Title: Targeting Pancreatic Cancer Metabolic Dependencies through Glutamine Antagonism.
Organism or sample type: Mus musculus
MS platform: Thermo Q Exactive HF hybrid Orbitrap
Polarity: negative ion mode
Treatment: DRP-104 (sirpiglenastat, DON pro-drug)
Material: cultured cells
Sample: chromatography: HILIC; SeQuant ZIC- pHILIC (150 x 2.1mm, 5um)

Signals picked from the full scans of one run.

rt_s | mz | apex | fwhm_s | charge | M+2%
756 | 618.083 | 5.1e4 | 16 | 1 | -
756 | 71.053 | 3.8e4 | 11 | - | -
757 | 360.014 | 7.3e4 | 10 | - | -
757 | 77.972 | 3.9e4 | 7 | - | -
757 | 68.049 | 3.6e4 | 12 | - | -
757 | 121.871 | 3.5e4 | 8 | - | -
759 | 426.021 | 1.2e5 | 21 | 1 | -
759 | 190.017 | 1.1e5 | 13 | - | -
759 | 364.022 | 5.0e4 | 10 | - | -
759 | 121.845 | 4.4e4 | 7 | - | -
759 | 121.823 | 4.0e4 | 6 | - | -
759 | 121.867 | 3.9e4 | 4 | - | -
759 | 77.981 | 3.1e4 | 5 | - | -
760 | 476.073 | 7.8e4 | 12 | - | -
760 | 398.954 | 6.8e4 | 11 | - | -
760 | 94.963 | 6.8e4 | 7 | - | -
760 | 380.943 | 4.2e4 | 9 | - | -
760 | 77.970 | 3.6e4 | 9 | - | -
761 | 94.996 | 1.2e5 | 13 | - | -
761 | 172.024 | 5.1e4 | 30 | - | -
761 | 402.921 | 4.4e4 | 13 | - | -
761 | 436.156 | 4.3e4 | 22 | 1 | -
761 | 76.981 | 3.5e4 | 45 | - | -
761 | 147.061 | 3.2e4 | 9 | - | -
761 | 166.092 | 3.0e4 | 23 | - | -
761 | 248.956 | 2.7e4 | 9 | - | -
763 | 253.049 | 7.7e4 | 13 | - | -
763 | 73.028 | 5.2e4 | 13 | - | -
763 | 384.910 | 4.0e4 | 12 | - | -
763 | 121.868 | 3.6e4 | 5 | - | -
763 | 363.097 | 3.5e4 | 17 | - | -
764 | 96.951 | 1.2e5 | 17 | - | -
764 | 94.962 | 1.2e5 | 25 | - | -
764 | 274.104 | 9.0e4 | 14 | - | -
764 | 78.945 | 5.6e4 | 21 | - | -
764 | 168.950 | 4.0e4 | 12 | - | -
764 | 251.003 | 3.5e4 | 12 | - | -
765 | 191.019 | 4.5e4 | 14 | - | -
765 | 85.028 | 3.7e4 | 24 | - | -
765 | 91.037 | 2.6e4 | 16 | - | -
